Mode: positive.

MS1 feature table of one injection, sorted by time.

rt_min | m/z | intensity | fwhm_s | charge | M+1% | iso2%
3.69 | 467.123 | 4.6e1 | 5 | - | - | -
3.69 | 111.988 | 1.7e1 | 7 | - | - | -
3.69 | 147.121 | 8.1e0 | 4 | - | - | -
3.70 | 139.025 | 7.7e0 | 2 | - | - | -
3.70 | 158.007 | 2.0e1 | 9 | - | - | -
3.71 | 110.023 | 1.2e1 | 8 | - | - | -
3.73 | 102.094 | 2.5e1 | 24 | - | - | -
3.73 | 743.213 | 2.3e1 | 2 | - | - | -
3.73 | 100.510 | 8.1e0 | 5 | - | - | -
3.75 | 145.933 | 1.3e1 | 8 | - | - | -
3.75 | 112.019 | 1.2e1 | 11 | - | - | -
3.76 | 186.963 | 2.8e1 | 6 | - | - | -
3.77 | 110.020 | 1.1e1 | 8 | - | - | -
3.78 | 265.162 | 3.7e1 | 4 | - | - | -
3.79 | 169.982 | 9.1e0 | 3 | - | - | -
3.79 | 102.014 | 7.5e0 | 5 | - | - | -
3.80 | 1216.243 | 2.1e1 | 3 | - | - | -
3.81 | 619.110 | 1.6e1 | 4 | - | - | -
3.81 | 579.147 | 6.3e1 | 5 | - | - | -
3.81 | 680.079 | 5.4e1 | 4 | - | - | -
3.81 | 607.623 | 4.1e1 | 6 | - | - | -
3.81 | 406.173 | 4.0e1 | 9 | - | - | -
3.81 | 614.160 | 3.1e1 | 6 | - | - | -
3.81 | 338.554 | 2.4e1 | 6 | - | - | -
3.81 | 634.579 | 2.0e1 | 6 | - | - | -
3.81 | 318.211 | 1.4e1 | 3 | - | - | -
3.81 | 112.964 | 1.1e1 | 4 | - | - | -
3.82 | 924.158 | 1.5e1 | 4 | 2 | 107 | -
3.82 | 629.148 | 1.0e1 | 5 | - | - | -
3.82 | 102.017 | 8.7e0 | 9 | - | - | -
3.83 | 130.969 | 4.5e1 | 23 | - | - | -
3.83 | 186.958 | 2.3e1 | 4 | - | - | -
3.85 | 338.560 | 2.7e1 | 6 | - | - | -
3.85 | 158.011 | 1.4e1 | 3 | - | - | -
3.85 | 100.510 | 7.1e0 | 4 | - | - | -
3.86 | 579.138 | 5.4e1 | 5 | - | - | -
3.86 | 1214.223 | 4.9e1 | 3 | - | - | -
3.86 | 608.114 | 5.8e1 | 3 | - | - | -
3.86 | 635.076 | 5.6e1 | 3 | - | - | -
3.86 | 603.144 | 5.1e1 | 4 | - | - | -
3.86 | 597.162 | 3.5e1 | 7 | - | - | -
3.86 | 1216.255 | 2.7e1 | 3 | - | - | -
3.86 | 584.988 | 2.1e1 | 4 | - | - | -
3.86 | 461.125 | 1.8e1 | 3 | - | - | -
3.87 | 600.120 | 3.7e1 | 3 | - | - | -
3.87 | 186.963 | 2.3e1 | 5 | - | - | -
3.87 | 102.092 | 2.1e1 | 7 | - | - | -
3.87 | 599.611 | 2.1e1 | 3 | - | - | -
3.87 | 598.181 | 1.2e1 | 3 | - | - | -
3.88 | 601.131 | 1.3e1 | 4 | - | - | -
3.89 | 548.160 | 3.7e1 | 3 | - | - | -
3.89 | 143.958 | 7.1e0 | 8 | - | - | -
3.91 | 1228.227 | 1.7e1 | 3 | - | - | -
3.91 | 112.022 | 1.2e1 | 5 | - | - | -
3.91 | 155.004 | 1.1e1 | 4 | - | - | -
3.92 | 458.235 | 1.6e1 | 3 | - | - | -
3.92 | 615.162 | 5.2e1 | 2 | - | - | -
3.92 | 664.587 | 1.7e1 | 4 | 1 | 42 | -
3.93 | 450.123 | 5.8e1 | 3 | - | - | -
3.93 | 667.095 | 4.5e1 | 4 | - | - | -
3.94 | 447.105 | 3.3e1 | 4 | - | - | -
3.94 | 333.046 | 2.7e1 | 4 | 2 | 44 | -
3.94 | 662.079 | 2.3e1 | 3 | - | - | -
3.96 | 143.963 | 1.4e1 | 2 | - | - | -
3.97 | 665.084 | 2.5e1 | 2 | - | - | -
3.97 | 758.232 | 1.8e1 | 4 | - | - | -
3.97 | 728.215 | 7.1e0 | 3 | - | - | -
3.99 | 175.152 | 1.8e1 | 3 | - | - | -
3.99 | 145.935 | 1.6e1 | 4 | - | - | -
4.01 | 115.965 | 1.2e1 | 6 | - | - | -
4.02 | 128.956 | 3.8e1 | 19 | - | - | -
4.03 | 209.160 | 4.0e1 | 4 | - | - | -
4.03 | 191.147 | 1.8e1 | 2 | - | - | -
4.03 | 130.969 | 4.3e1 | 8 | - | - | -
4.03 | 653.319 | 3.7e1 | 3 | - | - | -
4.04 | 111.020 | 2.8e1 | 12 | - | - | -
4.04 | 186.966 | 2.2e1 | 6 | - | - | -
4.05 | 452.243 | 2.1e1 | 2 | - | - | -
4.05 | 664.064 | 1.9e1 | 3 | - | - | -
4.06 | 587.154 | 4.1e1 | 2 | - | - | -
4.06 | 115.969 | 1.5e1 | 4 | - | - | -
4.06 | 111.990 | 1.5e1 | 4 | - | - | -
4.06 | 110.023 | 1.1e1 | 9 | - | - | -
4.08 | 957.150 | 3.1e1 | 4 | - | - | -
4.08 | 732.061 | 3.3e1 | 3 | - | - | -
4.08 | 112.960 | 1.1e1 | 3 | - | - | -
4.09 | 788.247 | 2.3e1 | 3 | - | - | -
4.10 | 439.010 | 1.9e1 | 4 | - | - | -
4.10 | 613.185 | 1.2e1 | 3 | - | - | -
4.11 | 431.113 | 3.9e1 | 3 | - | - | -
4.11 | 100.510 | 1.0e1 | 8 | - | - | -
4.13 | 447.100 | 2.6e1 | 3 | - | - | -
4.13 | 450.605 | 1.1e1 | 4 | - | - | -
4.13 | 151.039 | 3.4e1 | 3 | - | - | -
4.13 | 1066.185 | 1.0e1 | 4 | - | - | -
4.13 | 139.983 | 7.5e0 | 4 | - | - | -
4.14 | 691.328 | 1.1e1 | 2 | - | - | -
4.16 | 618.084 | 5.8e1 | 5 | - | - | -
4.16 | 1182.246 | 5.8e1 | 3 | - | - | -
4.16 | 310.044 | 2.6e1 | 5 | - | - | -
